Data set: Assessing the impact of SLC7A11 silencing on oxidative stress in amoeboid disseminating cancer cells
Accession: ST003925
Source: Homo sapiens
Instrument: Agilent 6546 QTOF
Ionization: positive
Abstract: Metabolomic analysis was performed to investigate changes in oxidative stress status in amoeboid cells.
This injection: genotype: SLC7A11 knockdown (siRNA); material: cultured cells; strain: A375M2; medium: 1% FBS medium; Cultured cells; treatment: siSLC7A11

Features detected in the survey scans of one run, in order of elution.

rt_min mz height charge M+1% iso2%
15.68 393.206 5.0e3 - - -
15.68 503.316 3.8e3 - - -
15.70 626.240 4.4e3 1 43 -
15.72 475.321 7.0e3 - - -
15.72 431.259 4.7e3 - - -
15.73 453.073 1.1e4 1 45 -
15.73 367.134 6.1e3 - - -
15.77 304.284 3.9e3 - - -
15.78 381.185 4.7e3 - - -
15.82 396.882 4.0e3 - - -
15.85 387.319 1.3e4 1 30 -
15.85 228.267 1.1e4 - - -
15.85 276.266 7.2e3 - - -
15.85 295.089 6.7e3 - - -
15.85 396.898 4.7e3 - - -
15.85 515.411 3.9e3 - - -
15.87 367.150 6.2e3 - - -
15.87 357.381 4.2e3 - - -
15.88 228.242 8.5e3 - - -
15.88 273.089 8.3e3 - - -
15.88 269.256 3.8e3 - - -
15.90 355.330 9.9e3 1 29 -
15.90 315.299 4.2e3 - - -
15.92 355.243 3.8e3 - - -
15.95 553.366 1.4e4 - - -
15.95 391.205 5.7e3 - - -
15.95 346.307 3.8e3 - - -
15.97 773.270 6.4e3 1 44 -
15.98 225.194 5.4e3 - - -
15.98 348.323 4.2e3 - - -
16.00 140.001 4.8e3 - - -
16.00 467.156 4.5e3 - - -
16.00 419.084 4.4e3 - - -
16.02 196.916 5.6e3 - - -
16.03 272.257 1.2e4 1 22 -
16.03 244.225 5.3e3 - - -
16.05 102.090 1.1e4 - - -
16.05 462.843 4.5e3 - - -
16.07 563.372 1.4e4 1 32 -
16.07 418.877 7.9e3 - - -
16.07 402.318 6.5e3 - - -
16.07 273.144 6.3e3 - - -
16.08 462.840 5.9e3 - - -
16.08 469.179 4.2e3 - - -
16.08 296.181 4.2e3 - - -
16.10 326.866 6.5e3 - - -
16.10 496.337 3.8e3 - - -
16.13 524.294 8.5e3 - - -
16.13 664.196 8.3e3 1 31 -
16.15 337.319 6.9e3 1 37 -
16.17 410.371 5.5e3 - - -
16.17 396.897 3.9e3 - - -
16.17 484.822 3.9e3 - - -
16.18 341.386 1.3e4 1 33 -
16.18 546.275 5.9e3 1 36 -
16.18 305.170 4.4e3 - - -
16.20 525.295 3.9e3 - - -
16.22 320.292 5.1e3 - - -
16.23 339.287 4.9e3 - - -
16.25 413.335 5.4e3 - - -
16.25 282.903 4.1e3 - - -
16.27 538.248 5.6e3 1 37 -
16.27 263.160 4.3e3 - - -
16.28 265.103 1.5e4 - - -
16.28 325.320 1.1e4 - - -
16.28 270.277 6.5e3 - - -
16.32 271.186 1.5e4 1 25 -
16.32 455.222 1.2e4 1 27 -
16.32 434.331 5.9e3 - - -
16.33 317.151 1.2e4 - - -
16.35 342.371 1.2e4 - - -
16.37 293.133 4.4e3 - - -
16.38 103.955 1.2e4 - - -
16.40 340.355 1.6e4 1 27 -
16.40 302.303 7.4e3 - - -
16.40 348.324 6.6e3 - - -
16.40 413.278 6.6e3 - - -
16.40 320.293 5.7e3 - - -
16.40 545.336 5.2e3 - - -
16.42 329.314 7.5e3 1 29 -
16.42 355.330 6.0e3 - - -
16.43 265.103 1.8e4 1 24 -
16.43 337.123 1.6e4 - - -
16.43 268.262 5.5e3 - - -
16.43 326.869 4.8e3 - - -
16.43 390.306 4.7e3 - - -
16.43 351.297 4.2e3 - - -
16.45 544.333 1.5e4 - - -
16.45 262.142 8.5e3 - - -
16.45 574.456 5.0e3 - - -
16.45 346.308 4.7e3 - - -
16.45 1067.787 4.5e3 - - -
16.47 313.320 5.6e3 1 26 -
16.47 258.278 4.7e3 - - -
16.47 333.134 4.1e3 - - -
16.48 342.371 1.0e4 - - -
16.48 316.319 4.7e3 - - -
16.52 382.340 1.2e4 1 26 -
16.52 648.221 5.8e3 - - -
16.55 338.127 4.6e3 - - -
16.58 311.157 4.5e3 - - -
16.60 335.097 4.3e3 - - -
16.62 372.363 4.5e3 - - -
16.65 300.288 8.5e3 - - -
16.65 419.237 4.7e3 - - -
16.65 927.687 4.0e3 - - -
16.67 489.300 1.1e4 1 25 -
16.67 343.374 6.9e3 - - -
16.68 342.370 1.5e4 - - -
16.68 554.406 5.0e3 - - -
16.70 504.373 8.4e3 - - -
16.70 341.357 6.4e3 - - -
16.72 445.310 4.1e3 - - -
16.73 242.915 1.3e4 - - -
16.73 773.269 7.6e3 - - -
16.73 105.953 7.4e3 - - -
16.73 318.277 4.5e3 - - -
16.73 769.295 4.3e3 - - -
16.75 372.118 1.1e4 1 30 -
16.77 348.323 9.0e3 - - -
16.77 273.223 4.9e3 - - -
16.77 270.276 4.8e3 - - -
16.77 386.392 4.6e3 - - -
16.78 299.181 9.5e3 1 22 -
16.78 484.823 4.2e3 - - -
16.80 569.360 1.1e4 1 37 -
16.80 590.452 4.3e3 - - -
16.80 335.217 4.1e3 - - -
16.82 335.100 4.5e3 - - -
16.83 927.665 1.5e4 1 71 33
16.83 316.319 8.6e3 - - -
16.83 319.186 4.0e3 - - -
16.85 429.237 1.4e4 1 30 18
16.85 546.349 1.2e4 - - -
16.85 803.537 6.5e3 1 72 -
16.85 464.382 5.7e3 - - -
16.85 445.181 3.8e3 - - -
16.87 417.141 1.3e4 1 28 -
16.87 1051.794 9.7e3 1 48 34
16.87 1052.795 6.6e3 1 49 -
16.87 346.308 6.3e3 - - -
16.87 282.277 6.0e3 - - -
16.87 118.085 5.7e3 - - -
16.88 419.157 8.1e3 - - -
16.88 228.267 8.0e3 - - -
16.88 293.172 5.4e3 - - -
16.88 423.134 4.2e3 - - -
16.90 293.068 6.2e3 - - -
16.90 553.089 5.7e3 - - -
16.90 349.132 5.5e3 1 34 -
16.90 547.074 4.9e3 - - -
16.90 525.093 4.6e3 - - -
16.90 547.352 4.3e3 - - -
16.92 232.110 7.3e3 - - -
16.92 531.109 5.2e3 - - -
16.92 569.057 4.3e3 - - -
16.92 487.360 3.8e3 - - -
16.93 290.282 1.1e4 1 27 -
16.93 515.279 8.6e3 - - -
16.93 339.867 4.7e3 - - -
16.93 339.779 4.5e3 - - -
16.93 396.896 3.8e3 - - -
16.95 342.371 1.6e4 1 23 -
16.95 280.298 1.5e4 1 23 -
16.95 256.262 1.1e4 1 21 -
16.95 339.622 9.3e3 1 26 -
16.95 339.644 9.0e3 - - -
16.95 339.664 7.0e3 3 32 -
16.95 339.685 5.9e3 3 55 -
16.95 224.236 5.7e3 - - -
16.95 339.700 4.7e3 3 70 -
16.95 339.755 4.6e3 - - -
16.95 310.309 4.5e3 - - -
16.95 621.412 4.5e3 - - -
16.95 339.895 4.4e3 - - -
16.95 339.827 4.3e3 3 83 -
16.95 339.919 4.1e3 3 78 -
16.95 339.851 3.8e3 - - -
16.97 128.106 1.8e4 1 17 -
16.97 308.293 1.5e4 1 25 -
16.97 268.261 1.4e4 1 24 -
16.97 339.576 1.1e4 1 25 -
16.97 268.297 6.7e3 - - -
16.97 339.733 5.9e3 - - -
16.97 361.316 4.9e3 - - -
16.97 339.801 4.3e3 - - -
16.98 297.288 1.5e4 1 25 -
16.98 524.368 1.5e4 - - -
16.98 339.599 9.7e3 2 35 -
16.98 252.266 4.9e3 - - -
16.98 340.010 3.9e3 - - -
17.03 374.324 7.6e3 - - -
17.03 525.370 5.9e3 - - -
17.05 466.397 1.6e4 1 37 -
17.05 369.186 5.5e3 - - -
17.07 451.162 1.3e4 1 19 -
17.07 365.311 1.1e4 - - -
17.07 277.176 7.5e3 - - -
17.07 401.285 4.3e3 - - -
17.07 419.086 4.2e3 - - -
